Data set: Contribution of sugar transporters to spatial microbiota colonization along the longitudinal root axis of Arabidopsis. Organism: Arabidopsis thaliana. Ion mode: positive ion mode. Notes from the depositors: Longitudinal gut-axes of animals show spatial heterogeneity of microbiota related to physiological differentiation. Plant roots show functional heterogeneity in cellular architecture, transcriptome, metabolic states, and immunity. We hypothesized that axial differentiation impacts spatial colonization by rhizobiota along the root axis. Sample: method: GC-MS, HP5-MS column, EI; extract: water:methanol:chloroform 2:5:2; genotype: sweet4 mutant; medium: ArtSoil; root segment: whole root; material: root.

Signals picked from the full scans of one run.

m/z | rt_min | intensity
187.1 | 19.96 | 1.0e4
161.1 | 19.96 | 9.9e3
139.0 | 19.96 | 9.8e3
234.1 | 19.96 | 9.1e3
335.1 | 19.96 | 9.0e3
263.1 | 19.96 | 8.7e3
275.1 | 19.96 | 8.6e3
374.2 | 19.96 | 8.2e3
228.1 | 19.96 | 7.9e3
373.2 | 19.96 | 7.8e3
467.3 | 19.96 | 7.2e3
279.1 | 19.96 | 6.7e3
99.0 | 19.96 | 6.7e3
85.0 | 19.96 | 6.7e3
256.1 | 19.96 | 6.2e3
433.2 | 19.96 | 6.2e3
290.1 | 19.96 | 5.3e3
154.1 | 19.96 | 4.5e3
67.0 | 19.96 | 4.4e3
88.0 | 19.96 | 4.3e3
481.3 | 19.96 | 3.8e3
182.0 | 19.96 | 3.8e3
379.1 | 19.96 | 3.8e3
61.0 | 19.96 | 3.4e3
421.2 | 19.96 | 3.3e3
405.1 | 19.96 | 3.0e3
505.1 | 19.96 | 2.7e3
381.1 | 19.96 | 2.7e3
449.2 | 19.96 | 2.6e3
315.1 | 19.96 | 2.6e3
82.0 | 19.96 | 2.5e3
162.0 | 19.96 | 2.4e3
280.1 | 19.96 | 2.3e3
173.0 | 19.96 | 1.6e4
81.0 | 19.96 | 1.6e4
295.1 | 19.96 | 1.6e4
201.1 | 19.96 | 1.5e4
289.1 | 19.96 | 1.4e4
431.1 | 19.96 | 1.1e4
181.0 | 19.96 | 1.1e4
463.2 | 19.96 | 1.0e4
265.1 | 19.96 | 1.0e4
341.0 | 19.96 | 8.8e3
277.1 | 19.96 | 8.3e3
503.1 | 19.96 | 7.5e3
185.0 | 19.96 | 7.5e3
167.0 | 19.96 | 6.6e3
377.2 | 19.96 | 6.6e3
267.0 | 19.96 | 6.4e3
369.1 | 19.96 | 5.9e3
111.0 | 19.96 | 5.9e3
278.1 | 19.96 | 5.6e3
343.1 | 19.96 | 5.5e3
239.0 | 19.96 | 4.6e3
327.0 | 19.96 | 4.4e3
235.0 | 19.96 | 4.1e3
375.2 | 19.96 | 3.9e3
378.2 | 19.96 | 3.6e3
288.1 | 19.96 | 3.5e3
140.0 | 19.96 | 3.4e3
287.1 | 19.96 | 3.4e3
393.2 | 19.96 | 3.2e3
269.0 | 19.96 | 3.1e3
125.0 | 19.96 | 3.0e3
213.1 | 19.96 | 2.8e3
344.1 | 19.96 | 2.5e3
417.1 | 19.96 | 2.5e3
330.1 | 19.96 | 2.1e3
415.0 | 19.97 | 4.6e3
401.0 | 19.97 | 4.3e3
325.0 | 19.97 | 2.8e3
399.0 | 19.97 | 2.2e3
211.0 | 19.97 | 2.3e3
284.1 | 20.00 | 9.3e3
285.1 | 20.00 | 3.2e3
71.1 | 20.01 | 5.0e3
83.1 | 20.01 | 4.5e3
139.0 | 20.01 | 2.6e3
112.0 | 20.01 | 2.1e3
239.2 | 20.02 | 2.0e4
201.1 | 20.02 | 8.5e3
313.2 | 20.02 | 6.6e3
329.2 | 20.02 | 5.2e3
213.1 | 20.02 | 4.9e3
95.1 | 20.02 | 3.3e3
98.0 | 20.02 | 3.0e3
70.0 | 20.02 | 2.9e3
297.2 | 20.02 | 2.2e3
469.4 | 20.02 | 2.3e3
417.1 | 20.02 | 3.2e3
159.0 | 20.10 | 4.5e3
139.1 | 20.10 | 3.2e3
123.1 | 20.10 | 2.5e3
170.0 | 20.10 | 2.4e3
313.2 | 20.10 | 8.7e3
117.0 | 20.10 | 8.5e3
213.1 | 20.10 | 5.6e3
145.1 | 20.10 | 4.9e3
247.1 | 20.10 | 4.5e3
231.1 | 20.10 | 4.3e3
70.1 | 20.10 | 3.7e3
229.1 | 20.10 | 3.2e3
84.0 | 20.10 | 3.2e3
172.0 | 20.10 | 3.1e3
109.1 | 20.10 | 2.8e3
246.1 | 20.10 | 2.8e3
82.0 | 20.10 | 2.5e3
228.1 | 20.10 | 2.4e3
201.1 | 20.11 | 1.2e4
329.2 | 20.11 | 8.0e3
83.1 | 20.11 | 6.1e3
97.1 | 20.11 | 5.1e3
143.0 | 20.11 | 4.8e3
132.0 | 20.11 | 4.7e3
98.1 | 20.11 | 4.6e3
113.1 | 20.11 | 3.7e3
81.0 | 20.11 | 3.1e3
99.1 | 20.11 | 2.9e3
469.4 | 20.11 | 2.8e3
171.1 | 20.11 | 2.6e3
238.2 | 20.11 | 2.2e3
204.1 | 20.11 | 1.8e4
111.1 | 20.11 | 8.0e3
71.1 | 20.11 | 6.1e3
85.1 | 20.11 | 4.9e3
95.1 | 20.11 | 4.1e3
112.1 | 20.11 | 3.9e3
156.1 | 20.11 | 3.5e3
91.0 | 20.11 | 3.4e3
297.2 | 20.11 | 2.9e3
206.0 | 20.11 | 2.5e3
185.1 | 20.11 | 6.0e3
157.0 | 20.11 | 3.6e3
173.0 | 20.11 | 3.1e3
367.3 | 20.11 | 2.3e3
386.2 | 20.11 | 2.2e3
296.1 | 20.11 | 2.1e3
181.0 | 20.14 | 2.4e3
197.0 | 20.15 | 3.7e3
233.0 | 20.15 | 2.6e3
128.0 | 20.16 | 2.1e3
314.1 | 20.16 | 2.6e3
221.0 | 20.33 | 3.4e3
356.1 | 20.44 | 4.2e3
450.2 | 20.44 | 2.5e3
399.3 | 20.46 | 3.3e3
361.1 | 20.52 | 6.4e3
242.1 | 20.52 | 5.4e3
314.1 | 20.52 | 4.2e3
348.1 | 20.54 | 7.5e3
259.1 | 20.54 | 5.1e3
356.1 | 20.54 | 2.1e3
355.1 | 20.54 | 5.2e3
70.1 | 20.57 | 1.2e4
166.0 | 20.57 | 3.2e3
112.1 | 20.58 | 1.3e4
71.1 | 20.58 | 1.1e4
113.1 | 20.58 | 7.4e3
98.1 | 20.58 | 6.2e3
83.1 | 20.58 | 6.1e3
84.1 | 20.58 | 4.7e3
97.0 | 20.58 | 4.3e3
203.1 | 20.58 | 4.0e3
297.2 | 20.58 | 4.0e3
139.1 | 20.58 | 3.6e3
125.0 | 20.58 | 3.0e3
157.0 | 20.58 | 2.9e3
202.0 | 20.58 | 2.6e3
315.1 | 20.58 | 2.5e3
158.1 | 20.58 | 2.4e3
191.0 | 20.58 | 1.4e4
143.0 | 20.58 | 5.2e3
169.0 | 20.58 | 4.4e3
82.0 | 20.58 | 2.2e3
271.1 | 20.58 | 3.8e3
333.1 | 20.66 | 2.6e3
231.0 | 20.66 | 2.4e3
169.0 | 20.67 | 4.2e3
243.1 | 20.67 | 3.4e3
245.1 | 20.67 | 3.1e3
305.1 | 20.67 | 2.3e3
271.1 | 20.67 | 4.6e3
494.2 | 20.67 | 3.1e3
451.2 | 20.67 | 2.4e3
319.1 | 20.67 | 3.2e3
129.0 | 20.71 | 9.3e3
160.0 | 20.71 | 2.5e3
117.0 | 20.72 | 1.5e4
361.2 | 20.72 | 1.4e4
132.0 | 20.72 | 8.7e3
145.0 | 20.72 | 6.5e3
201.1 | 20.72 | 3.9e3
425.4 | 20.72 | 1.1e4
440.4 | 20.72 | 3.6e3
341.0 | 20.74 | 8.6e3
267.0 | 20.74 | 5.4e3
327.0 | 20.74 | 4.0e3
505.1 | 20.74 | 3.7e3
415.0 | 20.74 | 3.3e3
279.0 | 20.74 | 2.1e3
